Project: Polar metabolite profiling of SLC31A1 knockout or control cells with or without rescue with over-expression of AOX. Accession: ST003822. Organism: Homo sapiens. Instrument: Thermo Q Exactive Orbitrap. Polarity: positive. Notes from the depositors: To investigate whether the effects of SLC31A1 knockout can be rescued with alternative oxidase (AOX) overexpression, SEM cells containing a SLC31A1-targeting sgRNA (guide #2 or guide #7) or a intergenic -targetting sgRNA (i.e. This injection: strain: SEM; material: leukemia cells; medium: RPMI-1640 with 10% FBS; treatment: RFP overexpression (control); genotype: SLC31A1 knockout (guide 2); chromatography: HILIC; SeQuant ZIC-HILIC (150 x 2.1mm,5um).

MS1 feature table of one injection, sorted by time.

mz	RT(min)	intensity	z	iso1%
414.845	18.38	5.3e4	-	-
458.809	18.38	5.0e4	-	-
330.863	18.38	4.9e4	-	-
136.022	18.38	4.9e4	-	-
886.682	18.38	4.8e4	-	-
796.680	18.38	4.1e4	-	-
162.055	18.38	4.1e4	-	-
148.060	18.38	4.0e4	-	-
230.908	18.38	3.8e4	-	-
600.731	18.41	1.6e5	-	-
352.844	18.41	8.3e4	-	-
576.801	18.41	4.1e4	-	-
160.060	18.41	3.2e4	-	-
494.767	18.43	3.3e5	-	-
328.865	18.43	3.2e5	-	-
412.846	18.43	2.3e5	-	-
574.803	18.43	1.9e5	-	-
450.803	18.43	1.9e5	-	-
616.701	18.43	1.2e5	-	-
556.765	18.43	1.0e5	-	-
618.764	18.43	9.8e4	-	-
802.700	18.43	9.5e4	-	-
748.767	18.43	9.3e4	-	-
612.755	18.43	9.0e4	-	-
196.938	18.43	8.9e4	-	-
144.882	18.43	8.9e4	-	-
724.728	18.43	8.2e4	-	-
662.730	18.43	7.6e4	-	-
496.766	18.43	7.5e4	-	-
642.807	18.43	7.1e4	-	-
373.832	18.43	6.6e4	-	-
346.849	18.43	6.3e4	-	-
368.818	18.43	6.1e4	-	-
498.829	18.43	5.3e4	-	-
436.826	18.43	5.0e4	-	-
250.051	18.43	4.7e4	-	-
138.091	18.43	4.7e4	-	-
560.827	18.43	4.6e4	-	-
864.698	18.43	4.5e4	-	-
490.822	18.43	4.4e4	-	-
474.847	18.43	4.3e4	-	-
598.784	18.43	4.1e4	-	-
658.784	18.43	4.1e4	-	-
346.837	18.43	3.9e4	-	-
452.801	18.43	3.8e4	-	-
808.709	18.43	3.7e4	-	-
602.729	18.43	3.5e4	-	-
242.884	18.43	3.3e4	-	-
284.837	18.46	3.9e5	-	-
366.820	18.46	3.1e5	-	-
510.741	18.46	2.2e5	-	-
240.886	18.46	1.7e5	-	-
512.804	18.46	1.7e5	-	-
284.876	18.46	1.6e5	-	-
428.820	18.46	1.6e5	-	-
472.785	18.46	1.5e5	-	-
596.785	18.46	1.5e5	-	-
680.762	18.46	1.3e5	-	-
534.786	18.46	1.3e5	-	-
300.811	18.46	1.1e5	-	-
578.748	18.46	1.0e5	-	-
640.746	18.46	1.0e5	-	-
147.168	18.46	9.8e4	-	-
430.792	18.46	9.5e4	-	-
696.736	18.46	8.8e4	-	-
526.715	18.46	8.4e4	-	-
590.777	18.46	8.2e4	-	-
780.717	18.46	7.9e4	-	-
550.736	18.46	7.7e4	-	-
550.760	18.46	6.9e4	-	-
656.721	18.46	6.6e4	-	-
306.882	18.46	6.3e4	-	-
512.739	18.46	6.0e4	-	-
180.871	18.46	5.9e4	-	-
138.919	18.46	5.8e4	-	-
122.945	18.46	5.6e4	-	-
656.694	18.46	5.3e4	-	-
360.813	18.46	5.2e4	-	-
430.818	18.46	4.8e4	-	-
700.681	18.46	4.7e4	-	-
536.759	18.46	4.5e4	-	-
354.779	18.46	4.2e4	-	-
230.140	18.46	4.0e4	-	-
452.321	18.46	4.0e4	-	-
313.143	18.46	3.9e4	-	-
113.107	18.46	3.9e4	-	-
762.680	18.46	3.9e4	-	-
530.777	18.46	3.4e4	-	-
270.862	18.46	3.1e4	-	-
96.928	18.48	2.8e5	-	-
80.954	18.48	2.8e5	-	-
244.883	18.48	2.4e5	-	-
90.091	18.48	7.9e4	-	-
528.778	18.48	7.3e4	-	-
594.722	18.48	5.2e4	-	-
90.055	18.48	3.9e4	-	-
246.882	18.48	3.2e4	-	-
286.835	18.48	3.2e4	-	-
324.829	18.51	2.4e5	-	-
404.776	18.51	2.3e5	-	-
444.769	18.51	1.9e5	-	-
123.055	18.51	1.7e5	-	-
260.857	18.51	1.6e5	-	-
344.839	18.51	1.6e5	-	-
160.908	18.51	1.3e5	-	-
160.896	18.51	1.2e5	-	-
340.803	18.51	1.1e5	-	-
678.699	18.51	9.2e4	-	-
488.759	18.51	9.2e4	-	-
164.898	18.51	8.2e4	-	-
634.738	18.51	7.6e4	-	-
466.777	18.51	7.4e4	-	-
460.743	18.51	5.9e4	-	-
572.740	18.51	5.7e4	-	-
740.702	18.51	5.1e4	-	-
632.676	18.51	4.8e4	-	-
160.955	18.51	4.6e4	-	-
756.672	18.51	4.5e4	-	-
722.665	18.51	3.9e4	-	-
474.783	18.51	3.8e4	-	-
384.793	18.51	3.7e4	-	-
324.855	18.51	3.6e4	-	-
504.734	18.51	3.5e4	-	-
514.802	18.51	3.4e4	-	-
694.673	18.51	3.4e4	-	-
544.752	18.51	3.4e4	-	-
298.813	18.53	3.7e5	-	-
338.804	18.53	2.8e5	-	-
161.905	18.53	2.1e5	-	-
390.800	18.53	1.4e5	-	-
382.795	18.53	1.2e5	-	-
218.866	18.53	1.1e5	-	-
718.719	18.53	1.1e5	-	-
406.774	18.53	7.9e4	-	-
444.794	18.53	7.1e4	-	-
166.097	18.53	6.8e4	-	-
734.694	18.53	6.1e4	-	-
420.750	18.53	5.6e4	-	-
446.767	18.53	5.2e4	-	-
322.857	18.53	4.6e4	-	-
283.843	18.53	4.5e4	-	-
276.831	18.53	4.3e4	-	-
222.917	18.53	4.1e4	-	-
712.710	18.53	4.1e4	-	-
314.787	18.53	3.7e4	-	-
262.855	18.53	3.6e4	-	-
212.912	18.53	3.4e4	-	-
429.238	18.53	3.4e4	-	-
79.990	18.56	3.4e4	-	-
156.945	18.61	7.2e4	-	-
902.655	18.61	4.9e4	-	-
315.174	18.61	4.5e4	-	-
818.675	18.61	4.0e4	-	-
552.734	18.61	3.4e4	-	-
251.185	18.63	6.0e4	-	-
768.690	18.63	4.0e4	-	-
290.268	18.63	3.0e4	-	-
916.739	18.66	3.7e4	-	-
228.232	18.66	3.1e4	-	-
152.047	18.69	1.5e5	-	-
228.196	18.69	1.3e5	-	-
155.082	18.74	4.9e4	-	-
399.249	18.74	4.3e4	-	-
128.949	18.76	9.2e4	-	-
938.722	18.81	3.7e4	-	-
854.733	18.84	3.9e4	-	-
170.118	18.84	3.4e4	-	-
436.840	18.84	3.4e4	-	-
160.016	18.84	3.3e4	-	-
172.133	18.87	8.8e4	-	-
144.923	18.87	7.2e4	-	-
674.741	18.87	6.0e4	-	-
652.765	18.87	5.6e4	-	-
608.776	18.87	5.4e4	-	-
548.866	18.87	4.8e4	-	-
275.913	18.87	3.2e4	-	-
380.873	18.89	4.0e5	1	4
402.881	18.89	1.5e5	-	-
568.782	18.89	1.4e5	-	-
608.802	18.89	7.2e4	-	-
592.827	18.89	5.6e4	-	-
754.777	18.89	4.6e4	-	-
176.092	18.89	3.3e4	-	-
692.779	18.92	6.3e4	-	-
736.747	18.92	4.2e4	-	-
502.812	18.94	1.5e5	-	-
630.781	18.94	5.7e4	-	-
714.762	18.94	5.2e4	-	-
816.781	18.94	3.6e4	-	-
798.744	18.94	3.5e4	-	-
820.729	18.94	3.5e4	-	-
900.763	18.94	3.1e4	-	-
670.801	18.97	8.1e4	-	-
698.788	18.97	3.6e4	-	-
192.131	18.97	3.2e4	-	-
984.744	18.97	3.1e4	-	-
160.181	18.99	5.2e4	-	-
424.863	19.02	1.3e5	-	-
163.133	19.02	6.1e4	-	-
570.845	19.02	5.9e4	-	-
732.799	19.02	5.3e4	-	-
632.843	19.02	4.5e4	-	-
592.802	19.02	3.4e4	-	-
446.845	19.05	2.8e5	-	-
486.838	19.05	1.2e5	-	-
552.811	19.05	1.1e5	-	-
486.864	19.05	7.8e4	-	-
508.846	19.05	6.1e4	-	-
654.826	19.05	5.3e4	-	-
838.758	19.05	4.1e4	-	-
614.806	19.05	4.1e4	-	-
636.791	19.05	4.1e4	-	-
716.824	19.05	4.0e4	-	-
922.746	19.05	3.9e4	-	-
676.804	19.05	3.7e4	-	-
286.928	19.07	4.1e4	-	-
530.830	19.07	4.1e4	-	-
658.772	19.07	3.2e4	-	-
130.142	19.15	3.7e4	-	-
130.050	19.36	7.5e4	-	-
195.123	19.41	9.4e4	-	-
282.839	19.44	9.1e4	-	-
308.882	19.54	4.7e4	-	-
324.855	19.54	3.2e4	-	-
102.013	19.67	3.4e4	-	-
312.900	19.70	7.0e4	-	-
144.982	19.75	1.1e5	-	-
166.064	19.75	5.1e4	-	-
300.896	19.75	3.6e4	-	-
164.930	19.75	3.2e4	-	-
316.870	19.75	3.0e4	-	-
242.910	19.78	5.1e4	-	-
394.846	19.78	3.4e4	-	-
159.186	19.78	3.0e4	-	-
129.139	19.80	2.9e5	-	-
218.949	19.80	7.9e4	-	-
202.918	19.83	7.1e4	-	-
226.937	19.83	5.6e4	-	-
292.908	19.83	4.4e4	-	-
188.092	19.86	6.3e4	-	-
400.855	19.86	3.6e4	-	-
198.001	19.88	6.6e4	-	-
239.027	19.88	6.5e4	-	-
239.139	19.91	1.9e5	-	-
123.040	19.91	1.8e5	1	14
244.191	19.91	8.9e4	-	-
362.897	19.91	6.9e4	-	-
143.040	19.93	2.7e5	-	-
315.970	19.93	9.5e4	-	-
186.944	19.93	8.7e4	-	-
378.872	19.93	7.3e4	-	-
219.983	19.93	4.3e4	-	-
190.107	19.93	4.3e4	-	-
460.820	19.93	3.3e4	-	-
256.984	19.93	3.1e4	-	-
296.925	19.96	1.4e5	-	-
438.839	19.96	6.6e4	1	20
165.068	19.96	3.6e4	-	-
